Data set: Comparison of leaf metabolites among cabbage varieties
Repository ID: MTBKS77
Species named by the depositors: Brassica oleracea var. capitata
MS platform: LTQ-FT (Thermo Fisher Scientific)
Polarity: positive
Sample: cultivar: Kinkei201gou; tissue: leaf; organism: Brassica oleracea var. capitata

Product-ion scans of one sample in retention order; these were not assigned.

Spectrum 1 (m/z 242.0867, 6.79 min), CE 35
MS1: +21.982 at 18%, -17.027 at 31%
224.9642 ... 32, 224.0234 ... 100, 206.9220 ... 12, 205.9694 ... 3, 198.0949 ... 89, 188.9377 ... 10,
180.1160 ... 36, 156.1619 ... 13, 152.1019 ... 17, 137.9842 ... 2

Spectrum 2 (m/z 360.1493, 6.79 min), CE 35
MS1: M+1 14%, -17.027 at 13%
342.7943 ... 49, 341.7725 ... 11, 324.9117 ... 100, 324.2514 ... 30, 306.9400 ... 11, 306.2025 ... 3,
289.0386 ... 16, 276.7315 ... 3, 258.9386 ... 4, 246.1082 ... 4, 245.2569 ... 4, 228.0607 ... 3,
227.1389 ... 6, 197.9972 ... 8, 180.0740 ... 7, 163.0492 ... 5, 136.0523 ... 28, 119.0615 ... 12

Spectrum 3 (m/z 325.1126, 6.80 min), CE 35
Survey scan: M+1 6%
315.8099 ... 1, 306.9132 ... 8, 289.0566 ... 8, 282.0331 ... 1, 279.0206 ... 4, 271.0689 ... 3,
269.1859 ... 35, 268.1369 ... 100, 260.9621 ... 2, 213.0408 ... 2, 212.1292 ... 2, 162.9783 ... 2,
147.1392 ... 1

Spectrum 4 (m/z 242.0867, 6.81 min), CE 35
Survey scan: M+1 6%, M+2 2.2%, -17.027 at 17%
224.9975 ... 42, 224.0556 ... 100, 206.9948 ... 12, 206.1777 ... 4, 198.1723 ... 64, 189.1208 ... 11,
180.1348 ... 23, 152.1775 ... 11, 138.0625 ... 2, 110.1482 ... 11

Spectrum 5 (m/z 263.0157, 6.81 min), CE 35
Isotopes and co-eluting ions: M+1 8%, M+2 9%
246.1501 ... 5, 245.0204 ... 100, 228.1124 ... 10, 227.0770 ... 27, 217.0717 ... 21, 209.1496 ... 9,
206.8470 ... 1, 206.2401 ... 1, 202.9613 ... 4, 199.1166 ... 4, 185.1811 ... 6, 172.0860 ... 2,
153.8835 ... 2, 148.1534 ... 4, 147.1045 ... 23, 134.0764 ... 2, 130.0804 ... 15, 129.1512 ... 9

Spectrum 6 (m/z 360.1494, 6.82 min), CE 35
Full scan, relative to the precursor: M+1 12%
342.6862 ... 54, 325.0046 ... 100, 324.2532 ... 28, 306.8481 ... 12, 288.8240 ... 16, 276.0941 ... 3,
247.2299 ... 4, 246.0557 ... 8, 245.1974 ... 7, 244.0787 ... 6, 231.1801 ... 4, 228.1060 ... 3,
227.1835 ... 10, 226.2267 ... 4, 198.0987 ... 9, 180.0675 ... 8, 136.0353 ... 84, 119.0509 ... 46

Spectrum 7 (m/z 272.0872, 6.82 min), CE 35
254.0437 ... 68, 236.0850 ... 3, 226.0412 ... 69, 156.0713 ... 100

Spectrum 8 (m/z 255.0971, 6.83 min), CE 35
123.1197 ... 100

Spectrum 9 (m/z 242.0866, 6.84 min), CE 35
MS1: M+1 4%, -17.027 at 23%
235.0970 ... 1, 234.1684 ... 2, 224.9412 ... 40, 224.0730 ... 100, 206.8598 ... 14, 198.0748 ... 38,
188.9707 ... 16, 180.0478 ... 16, 177.0623 ... 3, 156.1410 ... 6, 130.1097 ... 1, 110.0923 ... 7

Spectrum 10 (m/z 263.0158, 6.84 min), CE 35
247.1942 ... 1, 246.0890 ... 6, 245.0579 ... 100, 228.1024 ... 16, 227.0658 ... 28, 217.1869 ... 27,
216.0757 ... 1, 199.1993 ... 7, 185.1600 ... 1, 182.8595 ... 2, 171.9686 ... 2, 148.1458 ... 3,
134.0443 ... 6, 130.1362 ... 11, 129.0612 ... 4, 102.1210 ... 1

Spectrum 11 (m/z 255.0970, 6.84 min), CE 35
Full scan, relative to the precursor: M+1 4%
123.0643 ... 100

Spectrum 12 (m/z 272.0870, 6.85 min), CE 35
254.0651 ... 75, 236.0930 ... 3, 226.0649 ... 73, 156.0901 ... 100

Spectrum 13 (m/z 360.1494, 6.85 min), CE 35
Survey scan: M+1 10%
350.8622 ... 7, 341.3123 ... 10, 324.9488 ... 75, 324.1559 ... 7, 306.7440 ... 7, 296.9734 ... 4,
289.3177 ... 5, 277.0956 ... 4, 245.3035 ... 5, 231.0712 ... 4, 227.1150 ... 6, 225.9864 ... 8,
198.0196 ... 11, 163.0818 ... 4, 145.0745 ... 3, 136.0647 ... 100, 127.1521 ... 6, 119.0997 ... 45

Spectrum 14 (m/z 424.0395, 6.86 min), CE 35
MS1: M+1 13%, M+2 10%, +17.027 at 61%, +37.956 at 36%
406.1561 ... 100, 405.3158 ... 90, 396.3616 ... 42, 394.2760 ... 44, 392.3480 ... 40, 378.1444 ... 29,
364.1982 ... 23, 360.1641 ... 44, 355.9653 ... 33, 344.1120 ... 49, 322.0865 ... 18, 308.0416 ... 67,
304.1676 ... 18, 296.1820 ... 53, 292.2968 ... 17, 290.0783 ... 38, 246.9798 ... 27, 181.9060 ... 65

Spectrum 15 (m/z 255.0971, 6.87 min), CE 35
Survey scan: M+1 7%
123.0852 ... 100

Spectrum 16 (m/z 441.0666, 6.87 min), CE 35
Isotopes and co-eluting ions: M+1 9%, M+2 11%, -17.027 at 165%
423.4753 ... 86, 422.8296 ... 69, 422.1496 ... 53, 381.1717 ... 36, 377.0977 ... 40, 363.2576 ... 50,
359.1293 ... 20, 351.0670 ... 20, 343.9707 ... 99, 329.1531 ... 21, 323.9998 ... 36, 312.1271 ... 100,
310.8768 ... 43, 287.9698 ... 100, 287.0438 ... 26, 271.2297 ... 20, 265.1130 ... 49, 249.2285 ... 36

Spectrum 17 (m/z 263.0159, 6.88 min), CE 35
246.1075 ... 29, 245.0469 ... 100, 228.0283 ... 26, 227.2121 ... 11, 218.0519 ... 1, 217.1329 ... 4,
199.9951 ... 1, 199.1244 ... 3, 147.1690 ... 3, 134.0953 ... 2

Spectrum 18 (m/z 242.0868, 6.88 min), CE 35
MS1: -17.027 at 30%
235.0861 ... 5, 234.1078 ... 5, 232.8277 ... 8, 225.0224 ... 8, 224.0956 ... 69, 214.1852 ... 5,
213.1804 ... 5, 198.2466 ... 100, 196.0785 ... 51, 182.1367 ... 5, 180.1573 ... 30, 156.1965 ... 14,
155.1169 ... 5, 152.0988 ... 8, 138.1532 ... 8, 110.1209 ... 23, 101.8902 ... 5, 85.0691 ... 6

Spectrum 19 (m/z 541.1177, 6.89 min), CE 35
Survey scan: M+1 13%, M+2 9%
531.6849 ... 42, 497.1718 ... 10, 481.4301 ... 28, 460.6947 ... 25, 412.0997 ... 12, 372.1400 ... 24,
365.1127 ... 3, 343.7739 ... 100, 338.9318 ... 50, 332.1595 ... 20, 322.2647 ... 10, 288.1124 ... 6,
228.2779 ... 12, 211.0045 ... 10, 210.0340 ... 5, 203.8756 ... 6, 182.0916 ... 36, 169.9524 ... 12

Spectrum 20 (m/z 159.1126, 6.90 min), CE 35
144.0457 ... 4, 142.1180 ... 9, 141.0253 ... 100, 136.0937 ... 1, 131.0102 ... 8, 127.1296 ... 28,
123.1416 ... 2, 117.0600 ... 5, 112.1436 ... 1, 103.0567 ... 4, 102.1214 ... 1, 100.0677 ... 2,
99.0796 ... 3, 97.1308 ... 5, 89.1270 ... 1

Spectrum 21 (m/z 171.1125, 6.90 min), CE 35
153.1131 ... 9, 143.0802 ... 3, 139.0333 ... 100, 124.9975 ... 2, 89.1190 ... 15

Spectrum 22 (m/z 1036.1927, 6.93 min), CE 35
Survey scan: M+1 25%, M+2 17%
774.8750 ... 2, 646.0452 ... 1, 613.1898 ... 100, 612.5142 ... 6, 610.6128 ... 1, 595.0419 ... 6,
484.0937 ... 24, 409.1465 ... 3, 355.0938 ... 29

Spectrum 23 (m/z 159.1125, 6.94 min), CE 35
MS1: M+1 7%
147.1952 ... 1, 142.1225 ... 8, 141.0516 ... 100, 131.0355 ... 7, 127.0722 ... 13, 116.0794 ... 2,
115.0842 ... 2, 113.0006 ... 6, 102.9080 ... 9, 100.0573 ... 1, 97.0903 ... 2

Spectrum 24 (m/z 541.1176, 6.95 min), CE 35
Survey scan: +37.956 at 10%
523.9085 ... 13, 523.0486 ... 7, 480.0822 ... 10, 460.7653 ... 14, 411.9613 ... 21, 395.2325 ... 6,
394.4660 ... 4, 371.9520 ... 26, 343.9324 ... 20, 340.2205 ... 12, 339.0251 ... 100, 322.3270 ... 3,
311.1300 ... 3, 256.0823 ... 3, 242.9605 ... 16, 211.1424 ... 11, 209.8828 ... 7, 182.0957 ... 6

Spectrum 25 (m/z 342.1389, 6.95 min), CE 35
324.1881 ... 2, 309.9673 ... 9, 306.2775 ... 2, 274.0115 ... 7, 213.1258 ... 1, 144.1612 ... 2,
118.1021 ... 100

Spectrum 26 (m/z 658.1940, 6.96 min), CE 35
640.2780 ... 14, 622.3251 ... 8, 516.3728 ... 7, 495.9269 ... 19, 483.2604 ... 25, 477.7968 ... 100,
470.2873 ... 7, 467.1884 ... 67, 463.9859 ... 11, 462.7308 ... 11, 448.1235 ... 7, 438.2735 ... 13,
437.0729 ... 10, 415.4084 ... 9, 398.0878 ... 13, 332.7997 ... 8, 283.8114 ... 11, 270.8077 ... 7

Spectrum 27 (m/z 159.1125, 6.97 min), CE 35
142.1678 ... 8, 141.0802 ... 100, 131.1554 ... 10, 127.0831 ... 15, 117.0896 ... 4, 115.1229 ... 3,
114.1530 ... 3, 103.1146 ... 4, 99.1089 ... 1, 77.0731 ... 1

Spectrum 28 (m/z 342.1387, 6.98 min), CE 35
326.1266 ... 6, 325.0435 ... 3, 324.1404 ... 34, 315.1692 ... 2, 314.1885 ... 3, 309.9995 ... 100,
306.2185 ... 2, 291.6877 ... 2, 286.1488 ... 2, 278.1782 ... 2, 274.0208 ... 82, 266.2524 ... 3,
242.1122 ... 2, 241.1555 ... 4, 239.1614 ... 3, 212.9756 ... 2, 179.9812 ... 3, 131.9463 ... 2

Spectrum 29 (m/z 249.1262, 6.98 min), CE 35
232.0844 ... 1, 231.0690 ... 4, 174.9462 ... 1, 173.0803 ... 18, 118.1449 ... 100, 117.0775 ... 2,
101.0972 ... 1

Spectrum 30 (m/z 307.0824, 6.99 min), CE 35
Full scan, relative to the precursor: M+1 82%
299.2103 ... 100, 289.9366 ... 24, 288.9707 ... 41, 287.8995 ... 12, 279.8222 ... 13, 278.6968 ... 11,
276.2398 ... 79, 266.1944 ... 7, 262.0932 ... 8, 256.9906 ... 6, 245.1330 ... 7, 231.2182 ... 25,
220.0028 ... 7, 211.1680 ... 7, 209.1501 ... 11, 179.1285 ... 29, 162.1479 ... 9, 131.1117 ... 36

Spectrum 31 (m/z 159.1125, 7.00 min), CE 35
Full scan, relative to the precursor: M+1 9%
142.1076 ... 9, 141.0646 ... 100, 130.9909 ... 9, 127.0988 ... 11, 115.0730 ... 4, 113.8872 ... 1,
97.0610 ... 1

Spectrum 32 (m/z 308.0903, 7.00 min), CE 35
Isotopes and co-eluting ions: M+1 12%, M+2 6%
299.1510 ... 2, 291.1680 ... 2, 290.0999 ... 5, 280.1083 ... 2, 276.1856 ... 1, 243.9625 ... 2,
233.1455 ... 18, 179.0821 ... 100, 162.1675 ... 28, 144.0056 ... 3, 130.1396 ... 2, 116.0353 ... 2

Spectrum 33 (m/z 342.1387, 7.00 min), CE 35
326.1827 ... 3, 324.9600 ... 5, 324.1621 ... 20, 314.3305 ... 6, 310.0005 ... 100, 306.0054 ... 13,
297.2838 ... 3, 288.2878 ... 3, 278.7838 ... 2, 278.1284 ... 10, 274.1175 ... 64, 252.0719 ... 3,
245.0949 ... 9, 225.2225 ... 3, 207.2318 ... 2, 147.0721 ... 3, 144.1610 ... 35, 130.1195 ... 3

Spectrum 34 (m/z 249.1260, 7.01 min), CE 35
232.0450 ... 13, 231.0301 ... 29, 221.2230 ... 2, 220.1835 ... 1, 214.0392 ... 1, 213.1644 ... 2,
203.0444 ... 2, 193.1647 ... 2, 191.0478 ... 1, 189.2337 ... 2, 175.0924 ... 8, 173.1601 ... 100,
148.0682 ... 1, 135.0104 ... 1, 115.0079 ... 40

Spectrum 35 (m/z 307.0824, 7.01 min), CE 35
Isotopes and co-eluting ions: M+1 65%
299.1664 ... 13, 290.2799 ... 2, 289.1863 ... 7, 280.0337 ... 4, 275.7585 ... 50, 270.2003 ... 5,
265.9345 ... 1, 261.2745 ... 2, 245.0148 ... 1, 244.0417 ... 2, 242.7232 ... 36, 234.9935 ... 2,
231.2223 ... 3, 179.1002 ... 3, 177.2088 ... 1, 162.2102 ... 1, 130.1024 ... 100

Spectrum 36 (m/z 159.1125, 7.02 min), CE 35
142.1435 ... 12, 141.0789 ... 100, 131.1478 ... 7, 127.1553 ... 15, 117.0858 ... 4, 116.0415 ... 4,
115.0634 ... 5, 105.1030 ... 2, 103.1374 ... 4, 99.0381 ... 2, 97.1194 ... 1

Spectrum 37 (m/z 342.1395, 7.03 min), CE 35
334.2031 ... 4, 325.0948 ... 4, 324.2552 ... 19, 323.3436 ... 17, 314.1977 ... 3, 310.0400 ... 100,
306.1140 ... 4, 279.0671 ... 3, 277.8802 ... 13, 274.0377 ... 72, 245.2578 ... 7, 243.1284 ... 4,
236.1175 ... 3, 213.0295 ... 5, 208.9930 ... 2, 207.2162 ... 2, 180.1178 ... 3, 144.1851 ... 44

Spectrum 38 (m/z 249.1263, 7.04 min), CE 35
232.1044 ... 2, 230.9801 ... 14, 190.9949 ... 1, 174.9456 ... 3, 173.0728 ... 58, 118.1294 ... 100,
115.1271 ... 17, 100.9657 ... 2

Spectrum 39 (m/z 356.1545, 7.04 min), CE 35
347.0977 ... 1, 338.3854 ... 4, 324.0104 ... 1, 314.2994 ... 2, 281.0451 ... 1, 268.0641 ... 3,
267.0546 ... 2, 244.0722 ... 2, 239.0691 ... 1, 235.7956 ... 1, 227.0237 ... 2, 176.9721 ... 1,
130.1376 ... 1, 118.1591 ... 100

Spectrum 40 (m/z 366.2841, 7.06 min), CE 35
357.7004 ... 3, 352.3490 ... 2, 347.8689 ... 7, 322.0768 ... 3, 320.7383 ... 4, 319.7498 ... 5,
310.3818 ... 2, 305.0484 ... 9, 277.0368 ... 5, 250.8923 ... 2, 249.0710 ... 100, 237.0220 ... 4,
219.1724 ... 2, 204.1174 ... 5, 203.1068 ... 10, 174.8677 ... 2, 173.2170 ... 5, 153.1521 ... 3

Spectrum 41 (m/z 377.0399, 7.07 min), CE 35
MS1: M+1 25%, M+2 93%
308.9451 ... 100, 307.9190 ... 30

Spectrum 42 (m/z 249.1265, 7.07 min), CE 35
232.0859 ... 6, 231.0708 ... 15, 228.1081 ... 1, 203.1433 ... 2, 191.0683 ... 1, 189.0951 ... 1,
175.0032 ... 6, 173.0971 ... 93, 158.9501 ... 1, 133.1457 ... 1, 118.1582 ... 100, 117.0618 ... 12,
115.0535 ... 31, 101.1296 ... 4

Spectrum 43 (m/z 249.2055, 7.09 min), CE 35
232.0805 ... 5, 231.1635 ... 35, 222.1222 ... 1, 221.2374 ... 3, 218.8590 ... 2, 217.1366 ... 2,
213.2408 ... 2, 203.1141 ... 4, 189.1293 ... 6, 187.0553 ... 5, 175.0616 ... 10, 173.0211 ... 100,
158.9988 ... 2, 133.1677 ... 2, 118.1244 ... 75, 117.1026 ... 12, 115.0987 ... 35, 101.1402 ... 5

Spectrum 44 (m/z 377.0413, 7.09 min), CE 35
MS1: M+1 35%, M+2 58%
309.0345 ... 100, 308.0557 ... 36

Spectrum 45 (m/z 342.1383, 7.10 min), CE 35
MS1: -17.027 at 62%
325.9038 ... 1, 325.0424 ... 7, 324.1759 ... 14, 314.0931 ... 3, 310.0120 ... 100, 298.0749 ... 3,
296.8945 ... 1, 288.3502 ... 1, 287.6998 ... 2, 280.2837 ... 2, 279.3430 ... 2, 278.2415 ... 4,
274.0674 ... 64, 267.0721 ... 2, 241.1930 ... 2, 225.2826 ... 2, 189.1527 ... 2, 144.1651 ... 32

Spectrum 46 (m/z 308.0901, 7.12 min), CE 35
299.7029 ... 1, 298.9969 ... 3, 291.1415 ... 3, 290.0132 ... 6, 280.0557 ... 9, 276.1710 ... 1,
272.1413 ... 1, 266.0284 ... 4, 245.1418 ... 2, 244.1509 ... 7, 243.1465 ... 1, 233.0907 ... 15,
202.0608 ... 2, 179.0297 ... 100, 162.1344 ... 25, 144.0771 ... 3, 130.1460 ... 4

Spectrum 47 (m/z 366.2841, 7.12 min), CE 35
358.3844 ... 2, 357.4217 ... 3, 349.0203 ... 5, 348.1711 ... 10, 321.9855 ... 2, 321.0959 ... 3,
319.9761 ... 9, 302.2760 ... 7, 299.2006 ... 3, 291.2414 ... 2, 249.1254 ... 100, 245.9207 ... 2,
237.1529 ... 7, 219.1982 ... 3, 204.1392 ... 9, 203.0099 ... 7, 186.0685 ... 10, 185.0979 ... 4

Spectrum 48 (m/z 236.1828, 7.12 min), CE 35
219.2211 ... 7, 218.1352 ... 100, 210.8305 ... 8, 208.1517 ... 34, 206.1142 ... 3, 204.1032 ... 21,
201.0725 ... 2, 200.1835 ... 7, 190.1384 ... 70, 180.1634 ... 30, 179.0611 ... 42, 176.0726 ... 45,
172.9782 ... 6, 168.1888 ... 3, 166.1730 ... 41, 159.0677 ... 11, 122.0784 ... 12, 102.0806 ... 4

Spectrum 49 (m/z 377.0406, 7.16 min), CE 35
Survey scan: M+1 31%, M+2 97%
309.1234 ... 100, 308.1288 ... 42

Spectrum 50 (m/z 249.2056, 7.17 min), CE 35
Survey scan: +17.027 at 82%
230.9904 ... 12, 203.1522 ... 1, 191.0956 ... 1, 189.1131 ... 1, 175.0207 ... 6, 173.1115 ... 100,
117.0682 ... 12, 115.1339 ... 27, 101.0208 ... 5

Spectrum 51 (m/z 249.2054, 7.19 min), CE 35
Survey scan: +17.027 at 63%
232.1570 ... 2, 230.9857 ... 11, 193.1733 ... 1, 190.9975 ... 1, 175.1588 ... 6, 173.0887 ... 100,
158.9788 ... 1, 133.1482 ... 2, 117.0418 ... 12, 115.0693 ... 36

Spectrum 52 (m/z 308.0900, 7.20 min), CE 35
299.0724 ... 3, 291.0534 ... 2, 290.0601 ... 7, 280.0689 ... 12, 276.0273 ... 1, 271.9659 ... 2,
266.0289 ... 5, 245.1998 ... 2, 244.0586 ... 11, 233.0745 ... 16, 209.1803 ... 1, 202.0085 ... 4,
179.1387 ... 100, 162.0658 ... 27, 144.0775 ... 3, 130.1089 ... 2, 116.1539 ... 1

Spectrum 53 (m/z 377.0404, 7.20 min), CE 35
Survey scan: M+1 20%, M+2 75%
309.0591 ... 100, 307.9830 ... 31

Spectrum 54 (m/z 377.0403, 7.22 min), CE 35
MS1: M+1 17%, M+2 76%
308.9947 ... 100, 307.9890 ... 33

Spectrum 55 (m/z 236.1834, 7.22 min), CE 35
220.0614 ... 2, 219.2649 ... 2, 218.0485 ... 84, 213.0318 ... 11, 208.2033 ... 10, 204.2098 ... 5,
190.0789 ... 33, 180.1383 ... 100, 179.0194 ... 18, 176.1020 ... 51, 166.1268 ... 80, 161.0850 ... 2,
159.1887 ... 14, 151.1621 ... 7, 125.9934 ... 3

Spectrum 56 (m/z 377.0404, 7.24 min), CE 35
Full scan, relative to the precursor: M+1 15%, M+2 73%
309.0218 ... 100, 307.9968 ... 27

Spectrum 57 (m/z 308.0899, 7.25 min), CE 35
299.0046 ... 3, 291.1653 ... 2, 290.0715 ... 7, 280.0465 ... 20, 276.2681 ... 2, 272.1655 ... 1,
265.9570 ... 8, 245.1009 ... 3, 243.9765 ... 18, 233.0809 ... 17, 209.1902 ... 1, 208.1379 ... 2,
202.1170 ... 7, 179.0353 ... 100, 175.1177 ... 2, 162.0731 ... 30, 144.1461 ... 3, 116.0384 ... 1

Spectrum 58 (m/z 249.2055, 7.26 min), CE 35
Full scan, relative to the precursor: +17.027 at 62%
230.9359 ... 10, 193.1072 ... 2, 191.1104 ... 2, 189.0584 ... 2, 175.0863 ... 8, 173.0832 ... 100,
118.0978 ... 23, 117.1221 ... 14, 115.0881 ... 37, 101.0795 ... 6

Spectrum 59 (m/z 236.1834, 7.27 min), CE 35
226.2040 ... 4, 219.1884 ... 27, 217.9988 ... 100, 216.7460 ... 9, 209.1272 ... 7, 204.1519 ... 11,
200.1001 ... 6, 194.1265 ... 10, 190.0479 ... 48, 189.0757 ... 5, 188.0921 ... 8, 180.2005 ... 25,
175.9767 ... 75, 172.1537 ... 6, 166.2159 ... 40, 126.0901 ... 2

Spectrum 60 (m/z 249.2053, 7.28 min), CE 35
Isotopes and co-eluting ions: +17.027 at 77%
231.1398 ... 12, 193.1531 ... 1, 191.1569 ... 1, 189.1408 ... 2, 175.0306 ... 8, 173.0316 ... 100,
133.1042 ... 3, 118.1459 ... 20, 117.1003 ... 12, 115.0347 ... 36, 101.0477 ... 7, 86.0184 ... 2
